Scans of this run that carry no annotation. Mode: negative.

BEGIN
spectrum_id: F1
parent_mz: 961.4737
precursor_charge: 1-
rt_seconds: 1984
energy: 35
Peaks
943.4687:10000 522.3766:240
END

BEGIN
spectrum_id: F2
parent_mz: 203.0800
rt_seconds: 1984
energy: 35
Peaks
186.0753:1067 172.9698:268 159.0655:10000 141.9737:1309 115.9249:3337
END

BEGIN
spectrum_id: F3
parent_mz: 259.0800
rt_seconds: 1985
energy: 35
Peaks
241.1567:6167 223.1208:425 215.1504:1711 211.0659:1403 167.1129:1641 127.9062:10000
END

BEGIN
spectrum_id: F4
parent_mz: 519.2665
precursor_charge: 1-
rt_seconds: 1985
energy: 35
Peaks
474.3018:220 315.1168:1002 314.1812:289 313.0830:290 293.3015:436 291.1101:1781 259.0964:10000 241.1674:885
END

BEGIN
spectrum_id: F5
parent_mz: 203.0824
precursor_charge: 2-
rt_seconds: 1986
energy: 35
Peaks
186.0595:1165 159.0226:10000 141.9919:1373 115.9430:2966
END

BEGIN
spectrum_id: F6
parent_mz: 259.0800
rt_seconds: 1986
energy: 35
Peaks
241.1982:6401 223.1711:450 215.1399:1854 211.0571:1564 167.1021:1750 127.9500:10000
END

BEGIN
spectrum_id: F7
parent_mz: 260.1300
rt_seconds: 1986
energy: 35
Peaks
242.1975:9521 224.0090:715 216.0621:10000 212.0829:7183 211.2010:2181 180.0749:239 168.0344:8135 167.0809:1935 131.0988:253 128.9932:6392
127.9449:8354
END

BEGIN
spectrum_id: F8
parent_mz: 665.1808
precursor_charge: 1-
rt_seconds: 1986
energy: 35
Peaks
461.1487:10000
END

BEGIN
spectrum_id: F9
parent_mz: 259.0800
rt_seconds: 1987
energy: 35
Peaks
241.2023:6216 223.1041:371 215.1443:1925 211.0699:1737 167.0915:2052 127.9055:10000
END

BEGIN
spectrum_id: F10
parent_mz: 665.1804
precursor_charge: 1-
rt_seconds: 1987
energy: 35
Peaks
461.1420:10000
END

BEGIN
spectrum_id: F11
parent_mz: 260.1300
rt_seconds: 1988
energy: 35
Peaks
242.1992:8584 224.0643:442 216.1288:10000 215.1415:1189 212.1239:6807 211.1154:1787 179.9177:260 168.1077:6973 167.0033:2605 128.9596:6382
127.9635:7500
END

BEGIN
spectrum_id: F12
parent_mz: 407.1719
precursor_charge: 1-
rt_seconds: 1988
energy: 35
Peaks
390.2990:1865 363.2440:343 349.2516:230 332.2625:349 320.1427:353 310.1495:285 293.2280:212 259.0901:344 204.1161:8687 203.0881:10000
158.9986:371
END

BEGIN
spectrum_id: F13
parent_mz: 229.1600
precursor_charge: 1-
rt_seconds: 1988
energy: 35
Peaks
211.1237:265 185.0999:10000 130.0017:5674 115.0648:272
END

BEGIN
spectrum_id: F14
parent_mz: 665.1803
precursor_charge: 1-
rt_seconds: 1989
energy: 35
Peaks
461.1710:10000
END

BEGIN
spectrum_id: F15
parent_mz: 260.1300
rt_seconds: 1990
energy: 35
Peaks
242.0769:8872 224.1018:636 216.1545:10000 215.1253:1515 212.0544:7021 211.0810:1278 180.1324:415 168.0783:8022 167.0102:2642 131.1272:347
129.0474:6094 127.9594:8550
END

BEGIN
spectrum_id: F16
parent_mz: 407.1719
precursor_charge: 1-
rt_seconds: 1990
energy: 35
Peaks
390.2485:2122 363.8976:567 333.0081:347 332.1583:232 259.1014:522 210.8321:258 204.1462:10000 203.0616:9175
END

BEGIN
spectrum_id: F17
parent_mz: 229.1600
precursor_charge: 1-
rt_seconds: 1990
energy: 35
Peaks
211.2039:237 185.1192:10000 129.9784:5366
END

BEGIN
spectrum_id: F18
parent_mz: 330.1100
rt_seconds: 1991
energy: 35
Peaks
312.1173:328 311.2704:211 299.3105:204 286.1629:10000 285.0161:533 282.1263:2349 269.0588:311 268.1971:213 258.2802:286 241.0319:463
238.1254:1242 220.1359:626 215.1128:423 199.0432:1455 198.1117:368 181.0169:5649 155.0356:260 147.9502:9727 144.9445:207 138.1004:408
137.0174:225 130.0840:1831 128.0858:543
END

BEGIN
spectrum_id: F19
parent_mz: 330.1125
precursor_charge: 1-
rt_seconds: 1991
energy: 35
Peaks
312.1051:244 286.1525:10000 282.1323:2393 269.0965:455 258.2584:289 241.1944:353 238.2130:1210 220.2182:464 215.1104:591 199.1314:1221
181.0173:5947 148.0153:9854 137.0504:341 130.0796:1227 127.9653:695
END

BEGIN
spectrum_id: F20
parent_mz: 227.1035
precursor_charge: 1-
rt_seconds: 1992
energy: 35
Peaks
183.0607:10000
END

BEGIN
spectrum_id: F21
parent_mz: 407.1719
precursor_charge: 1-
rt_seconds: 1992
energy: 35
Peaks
390.2422:2595 364.3465:865 335.3313:210 332.2073:278 310.2133:303 293.2798:300 292.1724:435 259.1783:353 258.0068:305 241.0088:305
204.1054:10000 203.1296:8511
END

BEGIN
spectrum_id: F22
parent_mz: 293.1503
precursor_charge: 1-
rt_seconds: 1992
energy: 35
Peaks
275.1059:10000 249.2589:769 248.1741:257 231.1935:2708 187.1457:329 179.9831:823 164.1087:431 157.1050:1210 147.0492:368 145.0362:1017
129.0159:508 128.1343:366
END

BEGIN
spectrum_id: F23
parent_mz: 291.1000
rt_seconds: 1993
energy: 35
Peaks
247.0734:10000 185.0481:1884 180.0690:238 163.0137:419 141.0712:393 126.9320:5317 119.0312:1404 108.9805:709
END

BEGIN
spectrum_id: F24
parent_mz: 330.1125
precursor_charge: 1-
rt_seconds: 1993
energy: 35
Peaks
312.2525:233 286.1869:9824 282.1497:2073 269.1362:261 268.1851:203 241.1393:267 238.2348:1420 220.2162:511 215.1562:499 199.0701:673
180.9479:6162 147.9554:10000 138.0772:424 130.0706:880 127.9787:507
END

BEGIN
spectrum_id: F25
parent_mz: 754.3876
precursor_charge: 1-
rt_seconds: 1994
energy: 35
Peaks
737.4615:500 736.4474:7036 719.5345:10000 639.4346:739
END

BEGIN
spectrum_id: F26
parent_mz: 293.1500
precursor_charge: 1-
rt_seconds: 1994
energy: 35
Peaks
275.1297:10000 249.2966:1044 248.1833:270 231.1582:3513 187.1237:481 180.0891:787 164.0170:487 157.0113:1667 147.0362:463 145.1191:1497
129.0874:504 127.9351:367
END

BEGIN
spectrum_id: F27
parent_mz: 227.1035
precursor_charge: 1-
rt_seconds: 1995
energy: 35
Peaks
183.0782:10000
END

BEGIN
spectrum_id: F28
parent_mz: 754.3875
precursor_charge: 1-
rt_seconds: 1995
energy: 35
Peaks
737.4822:456 736.4053:7153 719.4529:10000 639.4593:804
END

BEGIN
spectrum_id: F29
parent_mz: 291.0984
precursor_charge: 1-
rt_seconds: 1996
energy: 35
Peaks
247.0671:10000 184.9986:1567 162.9830:398 140.9588:447 127.0310:5112 119.0101:1263 108.9465:524
END

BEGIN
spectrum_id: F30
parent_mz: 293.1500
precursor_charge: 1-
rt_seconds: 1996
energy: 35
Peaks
275.1253:10000 249.1772:1050 248.1797:321 231.1361:4985 187.0525:388 180.0613:681 164.0892:449 163.1031:254 157.0352:2109 147.0214:534
145.0708:2134 129.1217:643 128.0307:463 118.9907:268
END

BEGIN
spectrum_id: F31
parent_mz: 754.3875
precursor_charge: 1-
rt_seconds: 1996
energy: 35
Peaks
738.4222:271 737.4247:4626 736.4583:9258 720.4432:5728 719.4687:10000 640.5358:437 639.4993:850
END

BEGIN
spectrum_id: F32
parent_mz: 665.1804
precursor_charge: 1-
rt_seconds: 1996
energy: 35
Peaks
462.1476:4346 461.1683:10000
END

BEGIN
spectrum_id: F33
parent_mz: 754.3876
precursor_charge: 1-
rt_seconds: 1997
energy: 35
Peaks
737.4484:517 736.4118:7466 719.4409:10000 639.5543:831
END

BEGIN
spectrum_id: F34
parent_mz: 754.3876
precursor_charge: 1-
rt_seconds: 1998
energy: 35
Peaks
738.4977:558 737.4111:6831 736.4576:9097 720.4345:8228 719.4554:10000 640.5547:750 639.4842:836
END

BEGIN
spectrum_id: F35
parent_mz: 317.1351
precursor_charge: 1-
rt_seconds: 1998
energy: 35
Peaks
299.2441:817 273.1829:1148 227.1605:1179 209.1098:264 188.0486:10000 187.0802:353 146.0173:762 127.9493:6089
END

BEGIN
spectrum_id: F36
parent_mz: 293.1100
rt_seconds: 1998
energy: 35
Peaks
275.0936:10000 249.2860:893 248.2288:609 231.2157:6787 187.1856:472 180.0603:823 164.0340:573 157.0289:3274 147.0421:867 145.0826:2820
129.1011:648 128.0104:276 126.9548:264 118.9671:430
END

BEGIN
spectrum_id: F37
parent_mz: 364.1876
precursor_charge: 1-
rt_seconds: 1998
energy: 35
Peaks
320.1830:10000 263.1697:1478
END

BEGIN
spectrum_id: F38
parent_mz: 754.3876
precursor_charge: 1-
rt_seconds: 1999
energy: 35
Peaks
738.4280:316 737.4177:5396 736.4254:9199 720.4694:6577 719.4332:10000 640.6053:531 639.5037:928
END

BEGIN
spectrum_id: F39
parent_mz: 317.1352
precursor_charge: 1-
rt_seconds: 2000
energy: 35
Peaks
299.1075:990 273.2559:875 227.0779:1274 209.1600:270 188.0358:10000 145.9585:829 128.0280:5425
END

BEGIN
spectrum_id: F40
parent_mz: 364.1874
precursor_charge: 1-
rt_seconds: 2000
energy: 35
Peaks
320.2030:10000 263.2316:1475
END

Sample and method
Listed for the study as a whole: food metagenome, blank sample
MS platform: LTQ-FT (Thermo Fisher Scientific)
This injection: food: Cheese (Parmesan); organism: food metagenome
Title: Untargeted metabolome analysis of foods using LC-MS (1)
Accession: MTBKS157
